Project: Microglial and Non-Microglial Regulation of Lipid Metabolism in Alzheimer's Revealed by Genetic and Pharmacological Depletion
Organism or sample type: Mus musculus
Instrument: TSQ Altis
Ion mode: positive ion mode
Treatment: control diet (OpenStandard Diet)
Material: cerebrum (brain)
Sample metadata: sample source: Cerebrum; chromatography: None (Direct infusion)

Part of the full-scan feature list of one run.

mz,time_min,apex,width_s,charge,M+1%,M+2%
869.3,0.88,2.3e5,31,-,-,-
713.5,0.88,2.3e5,45,-,-,-
866.6,0.88,2.3e5,37,-,-,-
617.3,0.88,2.2e5,3,-,-,-
726.8,0.88,2.1e5,9,-,-,-
997.8,0.88,2.0e5,36,-,-,-
660.7,0.88,1.9e5,23,-,-,-
926.9,0.88,1.8e5,22,-,-,-
963.3,0.88,1.5e5,20,-,-,-
960.6,0.88,1.4e5,10,-,-,-
913.6,0.90,3.6e5,30,-,-,-
727.5,0.90,3.2e5,106,-,-,-
967.3,0.90,2.0e5,41,-,-,-
929.4,0.90,1.9e5,18,-,-,-
924.8,0.90,1.8e5,14,-,-,-
618.1,0.90,1.5e5,16,-,-,-
970.6,0.91,2.9e5,26,-,-,-
828.2,0.91,2.8e5,7,-,-,-
700.9,0.91,2.3e5,7,-,-,-
622.4,0.91,2.1e5,37,-,-,-
974.2,0.91,2.0e5,6,-,-,-
993.5,0.91,2.0e5,15,-,-,-
955.4,0.91,2.0e5,19,-,-,-
685.1,0.91,1.9e5,10,-,-,-
671.7,0.91,1.6e5,9,-,-,-
664.1,0.91,1.5e5,9,-,-,-
947.3,0.91,1.1e5,6,-,-,-
691.1,0.92,2.6e5,45,-,-,-
894.6,0.92,2.4e5,63,-,-,-
981.6,0.92,2.1e5,31,-,-,-
933.8,0.92,1.9e5,13,-,-,-
961.0,0.92,1.9e5,20,1,86,-
977.2,0.92,1.9e5,30,-,-,-
638.0,0.92,1.8e5,21,-,-,-
626.4,0.92,1.5e5,41,-,-,-
749.4,0.94,7.7e5,10,-,-,-
688.1,0.94,2.7e5,14,-,-,-
870.5,0.94,2.5e5,24,-,-,-
667.6,0.94,2.3e5,7,-,-,-
941.0,0.94,2.0e5,53,-,-,-
973.6,0.94,1.9e5,22,-,-,-
879.4,0.94,1.9e5,38,-,-,-
950.8,0.94,1.7e5,8,-,-,-
644.1,0.94,1.7e5,38,-,-,-
899.1,0.95,2.7e5,30,-,-,-
969.8,0.95,2.3e5,25,-,-,-
927.3,0.95,2.1e5,30,-,-,-
858.8,0.95,2.1e5,7,-,-,-
946.9,0.95,2.1e5,31,-,-,-
958.5,0.95,1.9e5,23,-,-,-
641.5,0.95,1.8e5,51,-,-,-
628.1,0.95,1.1e5,6,-,-,-
900.6,0.96,2.9e5,29,-,-,-
896.1,0.96,2.2e5,7,-,-,-
902.2,0.96,2.1e5,51,-,-,-
910.6,0.96,2.1e5,24,-,-,-
919.6,0.96,2.0e5,14,-,-,-
989.0,0.96,1.9e5,10,1,89,-
932.9,0.96,1.9e5,16,-,-,-
686.2,0.96,1.7e5,9,-,-,-
667.2,0.98,2.6e5,20,-,-,-
861.1,0.98,2.2e5,6,-,-,-
642.5,0.98,2.0e5,30,-,-,-
611.0,0.98,1.8e5,10,-,-,-
882.2,0.98,1.7e5,7,-,-,-
744.4,0.99,3.1e5,22,-,-,-
633.7,0.99,2.6e5,9,-,-,-
903.4,0.99,2.4e5,29,-,-,-
965.8,0.99,2.1e5,14,-,-,-
601.8,0.99,2.0e5,22,-,-,-
657.6,0.99,2.0e5,21,-,-,-
934.7,0.99,2.0e5,28,-,-,-
929.7,0.99,1.9e5,9,-,-,-
637.0,0.99,1.8e5,20,-,-,-
964.9,0.99,1.8e5,10,-,-,-
643.7,0.99,1.8e5,6,-,-,-
641.0,0.99,1.6e5,6,-,-,-
642.1,0.99,1.5e5,6,-,-,-
607.7,0.99,1.3e5,10,-,-,-
704.1,1.00,2.6e5,6,-,-,-
887.5,1.00,2.3e5,34,1,67,-
998.9,1.00,2.2e5,13,-,-,-
647.6,1.00,2.2e5,9,-,-,-
885.6,1.00,2.2e5,42,-,-,-
968.9,1.00,2.0e5,6,-,-,-
957.3,1.00,2.0e5,20,-,-,-
873.2,1.00,2.0e5,10,-,-,-
919.0,1.00,1.9e5,10,-,-,-
948.8,1.00,1.9e5,31,-,-,-
658.6,1.00,1.7e5,16,-,-,-
906.6,1.00,1.7e5,11,-,-,-
610.1,1.00,1.5e5,7,-,-,-
895.1,1.02,2.8e5,32,-,-,-
603.4,1.02,2.5e5,27,-,-,-
894.2,1.02,2.2e5,8,-,-,-
614.7,1.02,2.1e5,29,-,-,-
912.2,1.02,2.1e5,13,-,-,-
945.2,1.02,2.1e5,4,-,-,-
663.1,1.02,1.9e5,7,-,-,-
994.7,1.02,1.9e5,16,-,-,-
611.4,1.02,1.8e5,10,-,-,-
975.7,1.02,1.8e5,34,-,-,-
879.1,1.02,1.7e5,11,-,-,-
954.9,1.02,1.7e5,38,-,-,-
665.6,1.02,1.7e5,7,-,-,-
953.1,1.02,1.4e5,8,-,-,-
824.0,1.03,2.6e5,4,-,-,-
870.8,1.03,2.2e5,9,-,-,-
972.3,1.03,2.2e5,33,-,-,-
884.0,1.03,1.9e5,10,-,-,-
985.9,1.03,1.6e5,22,-,-,-
652.2,1.03,1.5e5,10,-,-,-
889.1,1.03,1.5e5,9,-,-,-
720.4,1.04,2.1e5,21,-,-,-
960.2,1.04,1.9e5,17,-,-,-
997.5,1.04,1.8e5,15,-,-,-
917.7,1.04,1.8e5,16,-,-,-
931.2,1.04,1.8e5,20,-,-,-
878.1,1.04,1.6e5,17,-,-,-
897.1,1.06,2.5e5,11,-,-,-
973.1,1.06,2.2e5,20,-,-,-
961.5,1.06,1.9e5,13,-,-,-
940.0,1.06,1.9e5,24,-,-,-
635.0,1.06,1.7e5,28,-,-,-
996.4,1.06,1.7e5,14,-,-,-
958.1,1.06,1.6e5,14,-,-,-
874.9,1.06,1.6e5,10,-,-,-
664.8,1.06,1.4e5,6,-,-,-
880.2,1.06,1.3e5,22,-,-,-
750.9,1.07,3.6e5,17,-,-,-
651.1,1.07,2.2e5,10,-,-,-
632.9,1.07,2.1e5,3,-,-,-
915.2,1.07,2.1e5,10,-,-,-
935.2,1.07,2.1e5,29,-,-,-
900.1,1.07,2.0e5,6,-,-,-
867.3,1.07,1.9e5,14,-,-,-
881.3,1.07,1.8e5,9,-,-,-
964.5,1.07,1.8e5,6,-,-,-
616.9,1.07,1.7e5,12,-,-,-
952.7,1.07,1.7e5,6,-,-,-
920.0,1.07,1.5e5,8,-,-,-
847.8,1.08,2.3e5,6,-,-,-
926.0,1.08,2.0e5,14,-,-,-
932.4,1.08,2.0e5,43,-,-,-
959.8,1.08,1.9e5,8,-,-,-
661.2,1.08,1.8e5,14,-,-,-
656.4,1.08,1.7e5,8,-,-,-
660.3,1.08,1.6e5,9,-,-,-
982.6,1.08,1.6e5,22,-,-,-
625.0,1.10,2.7e5,10,-,-,-
870.0,1.10,2.1e5,6,-,-,-
669.0,1.10,2.1e5,6,-,-,-
637.3,1.11,2.5e5,3,-,-,-
936.5,1.11,2.2e5,11,-,-,-
976.0,1.11,1.9e5,13,-,-,-
678.1,1.11,1.5e5,6,-,-,-
907.3,1.11,1.5e5,9,-,-,-
608.2,1.11,1.5e5,47,-,-,-
609.0,1.11,1.4e5,10,-,-,-
825.3,1.12,3.0e5,41,-,-,-
982.0,1.12,2.1e5,13,-,-,-
932.0,1.12,2.0e5,25,-,-,-
939.3,1.12,1.9e5,22,-,-,-
699.7,1.12,1.7e5,10,-,-,-
945.1,1.12,1.7e5,7,-,-,-
990.4,1.14,2.3e5,9,-,-,-
903.7,1.14,2.2e5,26,-,-,-
988.7,1.14,2.1e5,38,-,-,-
921.7,1.14,1.8e5,38,-,-,-
677.8,1.14,1.8e5,13,-,-,-
620.8,1.14,1.7e5,21,-,-,-
984.5,1.14,1.5e5,10,-,-,-
858.0,1.14,1.5e5,7,-,-,-
655.9,1.14,1.4e5,23,-,-,-
636.5,1.14,1.1e5,3,-,-,-
730.5,1.15,5.0e5,18,-,-,-
895.5,1.15,2.8e5,32,-,-,-
714.1,1.15,2.4e5,7,-,-,-
968.9,1.15,2.1e5,6,-,-,-
925.7,1.15,2.1e5,15,-,-,-
985.9,1.15,2.0e5,4,-,-,-
980.6,1.15,1.9e5,12,-,-,-
948.3,1.15,1.9e5,30,-,-,-
705.9,1.15,1.9e5,15,-,-,-
859.8,1.15,1.7e5,6,-,-,-
905.2,1.15,1.6e5,11,-,-,-
930.6,1.16,2.6e5,23,-,-,-
878.6,1.16,2.4e5,51,-,-,-
720.0,1.16,2.4e5,10,-,-,-
944.7,1.16,2.2e5,18,-,-,-
873.3,1.16,1.9e5,7,-,-,-
954.5,1.16,1.8e5,38,-,-,-
715.3,1.16,1.8e5,9,-,-,-
938.7,1.16,1.8e5,14,-,-,-
666.3,1.16,1.7e5,12,-,-,-
671.7,1.16,1.6e5,23,-,-,-
950.0,1.16,1.3e5,4,-,-,-
606.0,1.16,1.2e5,8,-,-,-
895.9,1.18,2.5e5,14,-,-,-
920.3,1.18,2.0e5,19,-,-,-
